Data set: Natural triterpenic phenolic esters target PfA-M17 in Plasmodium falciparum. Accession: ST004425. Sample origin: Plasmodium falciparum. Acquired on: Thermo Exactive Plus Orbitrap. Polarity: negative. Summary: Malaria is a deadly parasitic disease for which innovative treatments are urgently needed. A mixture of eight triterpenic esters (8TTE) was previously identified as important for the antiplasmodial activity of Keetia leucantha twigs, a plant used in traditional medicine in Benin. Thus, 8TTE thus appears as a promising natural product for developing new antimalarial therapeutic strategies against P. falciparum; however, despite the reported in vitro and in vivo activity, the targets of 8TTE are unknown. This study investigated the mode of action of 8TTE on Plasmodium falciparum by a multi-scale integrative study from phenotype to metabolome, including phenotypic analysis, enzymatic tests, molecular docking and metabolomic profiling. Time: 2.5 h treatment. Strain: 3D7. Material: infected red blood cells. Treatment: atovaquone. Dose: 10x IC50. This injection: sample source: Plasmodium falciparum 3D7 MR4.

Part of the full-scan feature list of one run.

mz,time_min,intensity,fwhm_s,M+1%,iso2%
485.285,17.96,4.6e6,5,23,4
344.279,17.96,1.5e6,7,-,-
384.238,17.96,1.2e6,5,21,-
353.048,17.96,9.8e5,5,22,-
591.506,17.96,9.3e5,6,32,-
555.436,17.96,8.0e5,6,30,-
499.410,17.96,6.6e5,11,-,-
527.405,17.97,4.8e6,6,30,5
390.283,17.97,2.0e6,8,18,-
282.171,17.97,1.3e6,6,14,-
285.253,17.97,7.8e5,7,-,-
458.347,17.97,6.5e5,7,-,-
348.163,17.97,5.4e5,7,-,-
360.238,17.97,5.2e5,12,-,-
497.431,17.97,3.4e6,10,-,-
514.457,17.97,2.3e6,6,31,7
500.333,17.97,7.8e5,5,25,-
320.235,17.97,7.3e5,6,18,35
528.436,17.97,7.0e5,7,35,-
486.317,17.97,5.4e5,6,-,-
289.212,17.98,3.1e6,7,16,-
542.452,17.98,2.8e6,6,30,-
399.358,17.98,1.5e6,6,25,-
653.556,17.98,1.1e6,6,47,-
501.317,17.98,7.9e5,5,26,-
284.226,17.98,6.0e5,7,-,-
302.159,17.98,5.1e5,7,-,-
428.311,18.00,5.3e6,6,23,3
317.207,18.00,4.8e6,6,17,-
485.322,18.00,4.3e6,4,24,-
527.441,18.00,3.6e6,4,30,4
466.291,18.00,3.2e6,4,27,-
257.186,18.00,2.2e6,7,14,-
543.436,18.00,1.8e6,6,32,-
511.337,18.00,1.3e6,4,29,-
318.191,18.00,1.1e6,7,16,-
498.434,18.00,1.0e6,10,-,-
453.441,18.00,7.3e5,6,28,-
331.223,18.00,5.4e5,16,-,-
485.358,18.01,1.8e6,4,27,-
508.410,18.01,1.4e6,6,34,-
278.152,18.01,5.3e5,5,-,-
469.363,18.01,5.2e5,8,29,-
553.457,18.02,2.8e6,6,34,-
511.374,18.02,9.8e5,4,30,-
312.181,18.03,4.4e6,6,17,-
328.212,18.03,3.2e6,6,19,-
356.243,18.03,2.5e6,6,21,-
466.327,18.03,1.9e6,4,28,-
471.342,18.04,5.1e6,4,25,-
268.191,18.04,4.5e6,6,18,-
447.296,18.04,8.0e5,4,-,-
316.212,18.05,4.5e6,6,20,-
457.327,18.05,1.2e6,14,28,-
264.136,18.05,1.2e6,4,12,32
582.410,18.05,7.1e5,4,32,-
388.269,18.05,5.5e5,4,-,-
523.373,18.05,5.3e5,4,-,-
565.457,18.06,2.6e6,4,32,-
452.312,18.06,6.9e5,4,-,-
275.186,18.06,5.9e5,5,-,-
284.150,18.08,6.4e5,6,-,-
495.343,18.09,2.8e6,6,31,-
439.317,18.09,2.6e6,4,29,-
434.301,18.09,2.0e6,6,26,-
301.176,18.09,7.1e5,5,-,-
456.342,18.09,5.1e5,14,-,-
585.410,18.10,5.3e5,4,39,-
472.290,18.10,5.2e5,4,32,-
469.290,18.11,1.9e6,8,24,-
310.165,18.11,1.2e6,5,14,-
331.172,18.11,7.0e5,10,-,-
525.353,18.11,3.3e6,7,27,5
308.147,18.11,1.5e6,7,19,-
424.090,18.11,1.3e6,9,17,-
483.306,18.11,9.4e5,10,30,-
262.121,18.11,9.2e5,7,17,30
459.306,18.11,8.3e5,10,24,-
465.295,18.11,8.0e5,4,23,-
539.332,18.11,7.9e5,13,35,-
497.322,18.11,7.3e5,8,25,-
522.353,18.11,6.6e5,10,30,-
556.358,18.11,6.2e5,9,28,-
324.121,18.11,5.6e5,7,-,-
475.277,18.12,4.2e6,6,26,4
473.322,18.12,3.0e6,14,-,-
540.364,18.12,1.6e6,8,-,-
253.191,18.12,1.5e6,8,-,-
527.368,18.12,1.5e6,7,30,-
513.353,18.12,7.7e5,26,-,-
386.254,18.12,6.2e5,16,23,-
413.355,18.12,5.9e5,6,-,-
499.301,18.13,2.3e6,8,27,-
480.343,18.13,9.5e5,6,32,-
400.233,18.13,6.8e5,10,-,-
454.326,18.14,7.2e5,9,-,-
538.348,18.14,5.2e5,8,29,-
467.311,18.15,4.4e6,5,26,4
287.196,18.15,2.0e6,7,17,-
285.257,18.15,6.8e5,3,-,-
541.367,18.15,5.4e5,8,-,-
511.410,18.16,4.6e6,7,31,4
300.181,18.16,2.6e6,12,16,-
332.169,18.16,1.7e6,10,13,-
261.170,18.16,9.2e5,8,18,-
485.286,18.16,5.4e5,6,26,-
569.524,18.17,3.0e6,4,38,8
395.290,18.17,2.1e6,8,23,-
484.338,18.17,2.0e6,8,33,-
443.312,18.17,1.6e6,6,21,-
256.227,18.17,9.6e5,5,-,-
474.325,18.17,7.5e5,15,-,-
524.341,18.17,7.2e5,8,-,-
365.243,18.17,6.7e5,6,24,-
441.296,18.17,5.5e5,29,29,-
471.306,18.18,3.1e6,6,25,4
345.279,18.18,2.5e6,7,17,74
529.348,18.19,3.7e6,6,28,7
470.322,18.19,1.4e6,11,26,-
274.165,18.19,1.3e6,25,15,-
525.426,18.19,5.6e5,6,29,-
317.207,18.20,3.9e6,7,18,-
523.337,18.20,2.6e6,8,-,-
282.243,18.20,1.5e6,6,15,-
362.218,18.20,9.5e5,5,19,-
284.268,18.20,9.1e5,5,31,-
493.364,18.20,8.9e5,6,28,-
409.306,18.20,7.4e5,7,26,-
555.327,18.20,6.8e5,4,32,-
542.452,18.20,5.8e5,5,34,-
549.462,18.20,5.7e5,4,35,-
491.348,18.20,5.2e5,6,33,-
509.431,18.21,5.8e5,5,34,-
512.369,18.21,5.3e5,12,-,-
438.285,18.21,5.1e5,5,28,-
303.192,18.22,1.3e6,6,-,-
326.213,18.22,7.5e5,6,20,-
596.463,18.22,6.6e5,9,34,-
284.187,18.23,3.4e6,10,15,-
255.171,18.23,2.0e6,7,15,-
369.311,18.23,1.2e6,8,21,-
593.379,18.23,1.2e6,4,35,-
453.442,18.24,6.2e5,9,32,-
538.385,18.24,5.5e5,11,32,-
457.400,18.26,8.8e5,7,32,-
441.332,18.26,3.6e6,5,28,-
286.201,18.26,1.7e6,9,16,-
527.441,18.26,1.4e6,8,35,-
499.447,18.26,1.3e6,6,28,-
468.180,18.26,6.4e5,5,-,-
411.322,18.26,5.8e5,7,27,-
284.223,18.27,4.4e6,8,19,-
497.358,18.27,1.0e6,11,25,-
328.285,18.27,1.0e6,6,21,-
475.353,18.27,8.2e5,4,33,-
529.421,18.27,7.1e5,9,30,-
513.389,18.27,6.9e5,7,30,-
304.176,18.28,4.3e6,6,16,-
457.364,18.28,2.3e6,4,27,-
485.358,18.28,1.6e6,4,27,-
260.150,18.28,1.1e6,10,-,-
270.162,18.28,8.8e5,3,-,-
471.343,18.29,2.7e6,5,24,-
301.212,18.29,1.7e6,19,15,-
286.238,18.29,1.3e6,8,15,-
481.364,18.29,8.2e5,6,26,30
484.374,18.29,7.9e5,4,28,-
304.192,18.29,7.6e5,5,-,-
298.238,18.29,5.1e5,6,-,-
468.343,18.30,1.4e6,8,25,-
487.338,18.30,1.4e6,6,25,-
368.316,18.30,1.4e6,4,27,-
284.150,18.30,1.3e6,12,14,-
425.338,18.30,1.1e6,6,26,-
285.181,18.30,1.0e6,7,-,-
401.301,18.30,8.3e5,5,-,-
357.311,18.30,8.0e5,8,-,-
506.358,18.30,7.2e5,6,29,-
489.353,18.30,7.0e5,5,-,-
353.280,18.30,6.6e5,9,-,-
499.338,18.30,5.6e5,7,-,-
342.300,18.30,5.3e5,6,-,-
526.458,18.30,5.0e5,10,-,-
421.306,18.31,1.9e6,6,31,-
455.348,18.31,1.8e6,4,28,-
483.343,18.31,1.5e6,4,23,35
412.270,18.31,9.9e5,4,25,-
481.400,18.31,5.0e5,7,-,-
467.312,18.32,2.2e6,7,24,38
484.338,18.32,2.1e6,4,26,-
543.364,18.32,8.9e5,12,36,-
279.207,18.32,8.6e5,7,-,-
482.359,18.32,8.6e5,4,28,-
386.327,18.32,8.5e5,7,32,-
526.421,18.32,8.1e5,4,30,-
442.316,18.32,5.4e5,4,-,-
468.307,18.33,3.0e6,5,28,24
482.323,18.33,2.4e6,3,27,-
469.291,18.33,1.9e6,4,23,-
536.369,18.33,1.1e6,6,35,-
294.170,18.33,1.0e6,6,19,-
454.280,18.33,9.9e5,7,25,-
337.285,18.33,8.0e5,6,23,-
468.296,18.33,7.5e5,3,-,-
277.131,18.33,6.4e5,4,-,-
474.306,18.33,5.6e5,6,-,-
298.165,18.34,4.0e6,4,16,-
270.178,18.34,9.9e5,7,-,-
332.222,18.34,8.4e5,4,22,-
452.312,18.34,8.3e5,7,31,-
550.385,18.34,7.8e5,3,-,-
537.353,18.34,7.4e5,6,-,-
352.248,18.36,2.5e6,4,22,-
251.176,18.36,2.1e6,6,17,-
438.285,18.36,1.7e6,4,27,-
468.116,18.36,7.5e5,6,51,-
293.186,18.36,6.4e5,5,-,-
493.327,18.36,6.1e5,19,-,-
266.139,18.37,2.5e6,5,17,-
283.154,18.37,7.3e5,11,-,-
329.207,18.37,6.9e5,14,-,-
311.197,18.38,2.6e6,6,18,-
440.301,18.38,8.1e5,4,26,-
937.238,18.38,6.3e5,7,53,-
459.295,18.38,5.6e5,3,-,-
437.301,18.40,4.8e6,10,26,3
296.222,18.40,1.5e6,6,15,-
456.296,18.40,1.3e6,8,27,-
509.322,18.40,9.3e5,6,28,-
528.353,18.41,3.1e6,4,27,-
481.327,18.41,1.3e6,13,26,-
556.358,18.41,5.3e5,7,-,-
523.337,18.42,2.7e6,5,32,-
612.421,18.42,6.8e5,6,36,-
628.416,18.42,5.1e5,4,35,-
527.369,18.43,1.5e6,6,26,-
541.384,18.43,1.3e6,4,28,11
595.395,18.43,1.3e6,4,35,-
553.384,18.43,6.7e5,6,30,-
567.400,18.43,6.2e5,5,30,-
545.379,18.43,5.9e5,7,32,-
359.291,18.44,9.0e5,8,-,-
404.226,18.44,6.3e5,6,-,-
334.178,18.45,1.5e6,6,21,33
298.210,18.45,1.0e6,5,-,-
598.441,18.45,7.6e5,5,40,-
367.295,18.46,4.6e6,10,24,-
428.312,18.46,1.8e6,12,23,-
557.379,18.46,1.2e6,5,26,-
315.199,18.46,8.1e5,10,-,-
262.121,18.46,5.5e5,6,-,-
542.379,18.46,5.2e5,6,28,-
397.306,18.48,3.4e6,7,23,-
250.180,18.48,5.6e5,9,-,-
495.307,18.48,5.3e5,6,-,-
270.243,18.49,1.7e6,25,-,-
526.385,18.49,1.1e6,8,-,-
453.369,18.49,9.3e5,11,25,-
360.292,18.49,7.1e5,6,-,-
335.210,18.49,5.9e5,6,-,-
469.363,18.50,9.4e5,12,32,-
318.191,18.50,5.2e5,6,-,-
601.405,18.50,5.2e5,8,-,-
368.243,18.51,9.2e5,6,18,20
485.322,18.51,8.8e5,7,26,-
294.243,18.51,7.2e5,8,-,-
315.264,18.52,1.3e6,7,18,-
444.295,18.53,1.0e6,4,27,-
319.215,18.53,6.7e5,6,-,-
356.207,18.54,4.8e6,6,20,-
395.290,18.54,2.9e6,11,23,-
425.337,18.54,1.9e6,6,25,-
510.390,18.54,1.6e6,8,31,-
438.285,18.54,1.2e6,4,24,-
331.238,18.54,5.5e5,6,33,-
345.238,18.55,1.0e6,16,-,-
285.181,18.55,9.4e5,6,-,-
382.306,18.55,5.8e5,6,-,-
370.259,18.55,2.8e6,6,23,-
539.369,18.55,1.6e6,6,27,-
511.374,18.56,2.9e6,6,28,-
567.472,18.56,2.8e6,6,34,6
581.415,18.56,2.0e6,6,35,-
565.421,18.56,1.9e6,4,33,-
525.389,18.56,1.8e6,4,30,-
572.410,18.56,1.2e6,4,-,-
583.467,18.56,8.4e5,6,35,-
442.316,18.56,7.4e5,6,26,-
253.168,18.56,7.2e5,5,-,-
498.343,18.56,6.1e5,6,-,-
493.364,18.56,5.2e5,15,-,-
573.406,18.57,4.2e6,5,35,6
318.183,18.57,4.0e6,5,17,34
284.149,18.57,1.9e6,5,14,-
510.343,18.58,6.5e5,7,31,-
330.191,18.59,2.3e6,9,18,-
567.436,18.59,2.0e6,4,35,-
492.332,18.59,1.3e6,7,31,-
266.175,18.60,3.4e6,10,17,-
523.374,18.60,2.9e6,4,32,-
401.337,18.60,9.8e5,10,23,-
655.489,18.61,7.2e5,4,37,-
331.223,18.61,5.9e5,24,-,-
362.218,18.62,1.8e6,12,18,-
513.389,18.63,5.0e5,11,-,-
312.217,18.64,3.7e6,6,18,-
529.348,18.64,2.0e6,7,28,-
269.186,18.64,1.4e6,6,18,-
338.173,18.64,7.7e5,6,-,-
346.240,18.65,1.9e6,6,19,-
328.176,18.65,1.8e6,12,17,-
299.197,18.65,1.1e6,8,-,-
352.189,18.65,8.5e5,6,-,-
329.190,18.65,7.8e5,6,-,-
512.322,18.65,7.4e5,3,-,-
526.337,18.65,6.4e5,4,-,-
267.171,18.65,5.5e5,8,-,-
314.196,18.66,4.9e6,7,-,-
346.276,18.66,3.8e6,6,19,-
306.134,18.66,3.7e6,4,16,-
294.207,18.66,2.0e6,4,19,14
267.160,18.66,1.7e6,6,15,11
291.171,18.66,1.4e6,4,-,-
353.048,18.66,1.3e6,4,-,-
566.452,18.66,1.3e6,5,31,-
305.186,18.66,1.2e6,6,-,-
310.165,18.66,8.6e5,12,-,-
345.279,18.66,8.5e5,6,-,-
497.395,18.66,7.9e5,4,-,-
280.155,18.66,6.3e5,10,-,-
422.290,18.66,5.9e5,4,-,-
522.353,18.66,5.8e5,12,-,-
284.186,18.67,4.6e6,8,17,-
497.431,18.67,1.8e6,4,31,-
264.160,18.67,1.1e6,5,-,-
439.317,18.67,1.1e6,4,32,-
427.353,18.67,7.6e5,6,-,-
256.191,18.67,5.1e5,16,-,-
328.285,18.68,5.0e6,4,18,-
456.296,18.68,2.5e6,3,23,-
451.353,18.68,2.2e6,6,22,-
441.332,18.68,1.2e6,4,26,-
309.181,18.68,7.3e5,4,-,-
292.155,18.68,7.0e5,6,-,-
290.177,18.68,6.4e5,4,-,-
524.369,18.68,6.0e5,21,-,-
292.191,18.68,5.4e5,6,-,-
531.436,18.69,3.1e6,4,38,-
531.400,18.69,1.3e6,4,26,-
474.354,18.69,1.0e6,6,25,-
545.379,18.69,6.4e5,6,-,-
589.478,18.69,6.1e5,3,-,-
251.176,18.69,5.8e5,6,-,-
374.254,18.69,5.6e5,9,-,-
547.431,18.69,5.2e5,4,-,-
282.147,18.70,4.3e6,5,13,33
334.223,18.70,3.6e6,6,18,-
310.201,18.70,2.8e6,5,19,-
475.338,18.70,2.1e6,4,23,-
325.212,18.70,1.2e6,12,18,-
453.332,18.70,8.7e5,5,-,-
350.233,18.70,8.7e5,4,-,-
434.311,18.70,6.2e5,4,-,-
312.181,18.70,4.0e6,10,18,-
521.358,18.70,1.1e6,7,28,-
294.218,18.70,1.0e6,5,-,-
515.369,18.70,8.4e5,5,26,-
253.144,18.70,8.0e5,4,-,-
470.322,18.71,2.3e6,4,26,-
467.311,18.71,2.1e6,5,30,-
484.338,18.71,8.7e5,7,33,-
525.389,18.71,7.9e5,6,-,-
536.369,18.71,6.4e5,9,-,-
556.395,18.71,5.7e5,5,-,-
481.327,18.72,4.6e6,4,29,-
357.275,18.72,2.5e6,6,21,-
252.160,18.72,2.0e6,26,15,-
304.176,18.72,1.5e6,6,18,-
580.468,18.72,1.3e6,7,35,-
390.285,18.72,1.0e6,4,23,-
296.176,18.72,8.5e5,4,-,-
346.184,18.72,8.3e5,5,-,-
551.369,18.72,7.9e5,10,31,-
303.192,18.72,6.8e5,11,-,-
464.312,18.72,6.7e5,4,-,-
254.212,18.72,5.6e5,6,-,-
545.452,18.72,5.4e5,6,37,-
555.363,18.72,5.4e5,10,-,-
279.159,18.72,5.1e5,6,-,-
537.353,18.73,5.1e6,4,29,-
557.379,18.73,2.0e6,6,27,-
297.170,18.73,1.7e6,6,19,-
358.203,18.73,1.4e6,10,28,-
369.311,18.73,8.0e5,11,-,-
599.390,18.73,5.6e5,7,-,-
567.363,18.73,5.4e5,5,-,-
346.222,18.74,4.0e6,6,20,-
519.342,18.74,2.4e6,4,28,-
498.354,18.74,1.1e6,5,29,-
593.379,18.75,5.4e6,4,37,5
